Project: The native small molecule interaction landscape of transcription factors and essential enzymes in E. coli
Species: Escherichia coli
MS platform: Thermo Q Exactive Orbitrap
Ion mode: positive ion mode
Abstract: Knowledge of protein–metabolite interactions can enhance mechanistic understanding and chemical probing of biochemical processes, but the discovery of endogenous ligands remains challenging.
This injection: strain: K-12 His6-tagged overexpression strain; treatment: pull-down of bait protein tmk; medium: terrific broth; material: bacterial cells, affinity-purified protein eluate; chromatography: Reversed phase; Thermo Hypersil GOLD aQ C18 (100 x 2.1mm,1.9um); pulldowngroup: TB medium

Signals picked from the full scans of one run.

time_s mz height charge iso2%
5 117.959 1.2e5 - -
23 265.360 1.2e5 - -
26 118.088 1.2e5 - -
32 265.135 1.3e5 - -
39 265.133 1.5e5 - -
48 265.364 1.4e5 - -
49 322.184 1.9e5 - -
55 239.224 6.5e8 1 34
55 301.224 1.1e7 1 -
55 240.221 4.9e6 - -
55 317.219 4.0e6 1 -
55 236.235 2.2e6 - -
55 242.218 1.8e6 1 -
55 119.120 1.5e6 1 -
55 200.104 8.1e5 - -
55 319.258 2.6e5 - -
55 180.101 2.4e5 - -
55 235.143 2.3e5 - -
55 357.241 1.9e5 - -
55 238.245 1.6e5 - -
55 152.070 1.3e5 - -
57 219.242 1.9e7 1 -
57 255.219 5.7e6 1 -
57 1336.339 3.4e5 - -
57 258.217 2.5e5 - -
57 178.143 2.3e5 - -
57 1336.427 2.0e5 - -
57 241.321 1.8e5 - -
58 118.122 4.4e8 1 -
58 279.263 1.1e7 1 2
58 297.183 8.7e5 - -
58 239.124 3.3e5 - -
58 353.207 3.2e5 - -
58 293.242 3.0e5 - -
58 267.246 1.6e5 - -
59 235.237 2.8e8 1 1
59 257.219 7.5e6 1 -
59 277.201 3.4e6 - -
59 160.086 1.1e6 - -
59 393.172 7.1e5 - -
59 222.086 6.7e5 - -
59 238.080 4.6e5 - -
59 377.177 4.0e5 - -
59 467.208 3.9e5 - -
59 321.151 3.3e5 - -
59 141.102 3.2e5 - -
59 363.161 2.3e5 - -
59 1391.284 2.1e5 - -
59 1391.369 1.5e5 - -
60 140.104 1.9e7 1 -
60 142.948 1.5e6 - -
60 319.135 1.3e6 - -
60 260.063 1.1e6 - -
60 257.098 1.0e6 - -
60 263.109 8.1e5 - -
60 282.044 7.9e5 - -
60 297.211 7.5e5 - -
60 304.026 7.4e5 - -
60 344.019 5.6e5 - -
60 375.161 5.0e5 - -
60 341.117 4.7e5 - -
60 449.198 3.3e5 - -
60 333.151 2.7e5 - -
60 363.183 2.6e5 - -
60 233.099 1.9e5 - -
61 180.096 4.6e6 1 -
61 164.929 3.8e6 - -
61 226.904 2.7e6 - -
61 186.911 2.7e6 - -
61 246.068 2.5e6 1 -
61 245.099 1.1e6 - -
61 247.114 7.3e5 - -
61 205.103 6.9e5 - -
61 203.088 6.3e5 - -
61 204.922 4.7e5 - -
61 403.176 4.7e5 - -
61 291.140 4.3e5 - -
61 303.140 4.0e5 - -
61 189.073 3.6e5 - -
61 289.125 3.3e5 - -
61 493.166 2.8e5 - -
61 200.125 2.6e5 - -
61 314.055 2.6e5 - -
61 575.111 2.0e5 - -
61 319.191 1.8e5 - -
61 289.062 1.4e5 - -
61 242.283 1.4e5 - -
61 132.138 1.2e5 - -
63 286.060 6.5e6 1 -
63 436.014 2.4e6 1 -
63 266.896 1.6e6 - -
63 332.868 1.1e6 - -
63 292.875 1.0e6 - -
63 326.053 9.2e5 - -
63 414.032 8.9e5 - -
63 457.996 8.8e5 - -
63 311.067 7.8e5 - -
63 398.839 7.7e5 - -
63 519.997 7.5e5 - -
63 301.125 6.5e5 - -
63 217.104 5.6e5 - -
63 482.822 5.4e5 - -
63 460.840 5.0e5 - -
63 261.130 4.7e5 - -
63 171.062 4.6e5 - -
63 438.858 4.0e5 - -
63 118.157 3.9e5 - -
63 267.080 3.8e5 - -
63 354.048 3.7e5 - -
63 294.872 3.7e5 - -
63 259.114 3.5e5 - -
63 376.857 3.3e5 - -
63 438.832 3.2e5 - -
63 195.060 2.7e5 - -
63 457.023 2.3e5 - -
63 345.151 2.2e5 - -
63 690.804 2.2e5 - -
63 330.050 2.1e5 - -
63 351.060 2.0e5 - -
63 588.785 1.9e5 - -
63 178.158 1.7e5 - -
63 537.980 1.6e5 - -
63 354.876 1.5e5 - -
63 500.858 1.4e5 - -
64 392.024 2.3e6 1 -
64 352.032 1.9e6 - -
64 497.988 1.8e6 1 -
64 432.017 1.6e6 1 -
64 370.042 1.6e6 - -
64 563.960 1.5e6 1 -
64 541.978 1.1e6 - -
64 603.952 1.1e6 - -
64 476.007 9.6e5 - -
64 581.997 7.3e5 - -
64 669.924 6.1e5 1 -
64 665.979 5.2e5 - -
64 625.960 4.9e5 - -
64 643.996 3.8e5 - -
64 749.961 3.7e5 - -
64 603.978 3.7e5 - -
64 305.156 3.3e5 - -
64 307.114 3.3e5 - -
64 525.983 3.2e5 - -
64 349.182 2.9e5 - -
64 504.803 2.9e5 - -
64 544.822 2.8e5 - -
64 335.166 2.8e5 - -
64 215.088 2.8e5 - -
64 815.906 2.6e5 - -
64 481.260 2.4e5 - -
64 793.924 2.4e5 - -
64 193.044 2.3e5 - -
64 437.234 2.2e5 - -
64 522.840 2.1e5 - -
64 522.814 2.0e5 - -
64 248.084 1.9e5 - -
64 566.804 1.9e5 - -
64 610.767 1.9e5 - -
64 650.785 1.9e5 - -
64 129.052 1.5e5 - -
64 668.822 1.5e5 - -
64 291.119 1.4e5 - -
64 431.187 1.0e5 - -
65 173.078 8.9e5 - -
65 498.014 8.5e5 - -
65 687.960 4.6e5 - -
65 445.872 4.5e5 - -
65 771.943 4.0e5 - -
65 193.952 3.7e5 - -
65 420.019 3.1e5 - -
65 855.924 2.5e5 - -
65 1023.888 2.5e5 - -
65 190.953 2.3e5 - -
65 606.822 2.3e5 - -
65 233.944 2.2e5 - -
65 917.924 1.9e5 - -
65 1184.646 1.7e5 - -
65 811.960 1.6e5 - -
65 1191.851 1.5e5 - -
65 628.803 1.4e5 - -
65 560.015 1.4e5 - -
65 544.842 1.2e5 - -
65 631.947 1.2e5 - -
65 232.086 1.1e5 - -
65 858.768 1.1e5 - -
65 111.065 8.6e4 - -
66 296.917 8.2e6 1 2
66 464.882 5.8e6 1 3
66 124.109 5.1e6 - -
66 380.899 5.1e6 1 -
66 302.904 3.3e6 - -
66 342.897 1.9e6 - -
66 212.935 1.7e6 - -
66 236.933 1.6e6 - -
66 698.764 1.5e6 - -
66 1220.720 1.4e6 1 -
66 932.701 1.1e6 1 -
66 1180.702 9.0e5 - -
66 339.908 7.9e5 - -
66 316.920 7.4e5 - -
66 442.900 7.4e5 - -
66 398.884 7.3e5 - -
66 1264.684 7.1e5 - -
66 526.830 6.6e5 - -
66 1114.755 5.9e5 - -
66 1056.701 5.9e5 - -
66 1304.702 5.5e5 1 -
66 386.886 5.5e5 - -
66 844.773 5.3e5 - -
66 1188.592 4.9e5 - -
66 620.796 4.9e5 - -
66 405.880 4.6e5 - -
66 1224.666 4.5e5 - -
66 1122.618 4.5e5 - -
66 299.916 4.3e5 - -
66 1228.585 4.2e5 - -
66 848.718 4.1e5 - -
66 250.948 3.9e5 - -
66 1432.647 3.8e5 - -
66 332.914 3.8e5 - -
66 576.832 3.5e5 - -
66 511.844 3.4e5 - -
66 1162.663 3.3e5 - -
66 492.850 3.3e5 - -
66 598.814 3.2e5 - -
66 462.876 3.1e5 - -
66 448.886 3.0e5 - -
66 379.901 2.9e5 - -
66 700.832 2.9e5 - -
66 660.815 2.9e5 - -
66 266.943 2.8e5 - -
66 181.130 2.8e5 - -
66 554.850 2.8e5 - -
66 833.942 2.7e5 - -
66 372.907 2.5e5 - -
66 196.940 2.3e5 - -
66 438.879 2.3e5 - -
66 1494.644 2.3e5 - -
66 727.978 2.2e5 - -
66 382.889 2.1e5 - -
66 994.701 2.1e5 - -
66 510.887 2.1e5 - -
66 784.814 1.9e5 - -
66 157.083 1.8e5 - -
66 1169.869 1.8e5 - -
66 528.848 1.8e5 - -
66 682.797 1.8e5 - -
66 1107.870 1.6e5 - -
66 250.891 1.6e5 - -
66 1166.611 1.5e5 - -
66 868.796 1.5e5 - -
66 396.847 1.5e5 - -
66 606.021 1.3e5 - -
66 151.034 1.1e5 - -
67 128.953 2.2e8 1 1
67 234.917 8.8e7 1 1
67 274.909 8.3e7 1 2
67 340.881 4.6e7 1 2
67 168.945 3.8e7 1 1
67 380.873 2.9e7 1 2
67 446.845 2.0e7 1 2
67 318.899 1.7e7 1 2
67 402.881 1.3e7 1 3
67 486.837 1.2e7 1 4
67 424.863 1.2e7 1 3
67 552.809 1.0e7 1 -
67 486.863 8.1e6 1 3
67 208.938 7.5e6 1 2
67 570.845 6.2e6 1 4
67 314.902 6.0e6 1 -
67 508.845 5.6e6 1 3
67 530.827 5.4e6 1 -
67 548.864 5.2e6 1 4
67 636.791 5.1e6 1 4
67 632.846 5.0e6 1 5
67 526.882 4.9e6 1 4
67 252.927 4.7e6 1 -
67 654.827 4.6e6 1 5
67 592.827 4.6e6 1 4
67 592.801 4.4e6 1 4
67 658.772 4.2e6 1 5
67 614.809 4.0e6 1 4
67 676.809 4.0e6 1 5
67 716.828 3.9e6 1 7
67 698.791 3.7e6 1 6
67 420.866 3.2e6 1 -
67 354.894 2.6e6 - -
67 358.891 2.4e6 - -
67 408.868 2.4e6 - -
67 800.810 2.3e6 1 -
67 720.773 2.3e6 - -
67 738.809 2.2e6 1 6
67 782.773 2.2e6 1 7
67 906.773 2.1e6 1 10
67 884.792 2.1e6 1 -
67 1136.738 2.0e6 1 9
67 1052.756 2.0e6 1 9
67 694.846 2.0e6 1 -
67 764.736 1.9e6 1 -
67 804.756 1.9e6 1 -
67 610.864 1.9e6 - -
67 954.682 1.8e6 1 -
67 968.774 1.8e6 1 9
67 822.791 1.8e6 1 -
67 150.127 1.5e6 1 -
67 990.756 1.4e6 1 -
67 826.737 1.4e6 - -
67 928.755 1.4e6 - -
67 760.791 1.4e6 1 -
67 1074.738 1.3e6 1 -
67 1158.720 1.2e6 1 -
67 358.917 1.2e6 - -
67 742.755 1.2e6 1 -
67 778.827 1.1e6 1 -
67 448.862 1.1e6 - -
67 976.662 9.8e5 - -
67 514.832 8.9e5 - -
67 1096.719 8.8e5 - -
67 1012.737 7.9e5 - -
67 1030.774 7.7e5 1 -
67 950.737 7.6e5 - -
67 1326.684 7.4e5 - -
67 866.724 7.4e5 - -
67 910.721 7.3e5 - -
67 870.699 7.0e5 - -
67 554.824 6.7e5 - -
67 1034.719 6.7e5 1 -
67 1348.665 6.1e5 - -
67 946.792 5.8e5 - -
67 422.884 5.4e5 - -
67 862.810 5.2e5 - -
67 1100.665 5.1e5 - -
67 1016.655 4.9e5 - -
67 1082.626 4.7e5 - -
67 1286.665 4.6e5 - -
67 356.912 4.5e5 - -
67 1140.682 4.1e5 - -
67 1144.628 3.9e5 - -
67 1246.648 3.8e5 - -
67 1202.683 3.7e5 - -
67 470.868 3.6e5 - -
67 1078.683 3.6e5 - -
67 1410.666 3.6e5 1 -
67 972.718 3.5e5 - -
67 1370.647 3.3e5 - -
67 248.930 3.1e5 - -
67 1060.646 3.0e5 - -
67 1206.628 2.8e5 - -
67 888.708 2.8e5 - -
67 532.869 2.8e5 - -
67 638.833 2.7e5 - -
67 889.745 2.6e5 - -
67 1294.555 2.5e5 - -
67 1400.518 2.5e5 - -
67 647.942 2.4e5 - -
67 616.851 2.2e5 - -
67 290.883 2.2e5 - -
67 722.814 2.2e5 - -
67 1352.609 2.2e5 - -
67 939.906 2.0e5 - -
67 1454.627 1.9e5 - -
67 844.722 1.9e5 - -
67 551.837 1.9e5 - -
67 184.057 1.6e5 - -
67 744.796 1.6e5 - -
67 1414.608 1.5e5 - -
67 142.966 1.2e5 - -
68 1242.702 1.1e6 1 -
68 709.942 4.1e5 - -
68 1118.701 3.4e5 - -
68 731.923 3.0e5 - -
68 1312.591 2.5e5 - -
68 1308.646 2.4e5 - -
68 1001.906 2.3e5 - -
68 164.143 2.2e5 - -
68 1472.662 2.1e5 - -
68 1392.625 1.6e5 - -
68 672.767 1.6e5 - -
68 353.035 1.5e5 - -
68 1253.852 1.3e5 - -
70 186.109 3.5e6 1 -
70 136.112 1.9e6 1 -
70 125.113 3.5e5 - -
70 118.155 2.9e5 - -
70 542.982 1.7e5 - -
70 229.140 1.6e5 - -
70 158.153 1.6e5 - -
71 116.143 1.2e6 - -
71 822.740 2.3e5 - -
71 144.138 1.7e5 - -
72 144.927 3.2e5 - -
72 239.088 1.1e5 - -
72 396.816 9.8e4 - -
73 859.869 1.3e5 - -
73 186.221 1.2e5 - -
73 123.091 1.1e5 - -
74 170.177 1.9e5 - -
75 183.185 5.1e5 - -
75 199.216 2.3e5 - -
75 330.845 1.8e5 - -
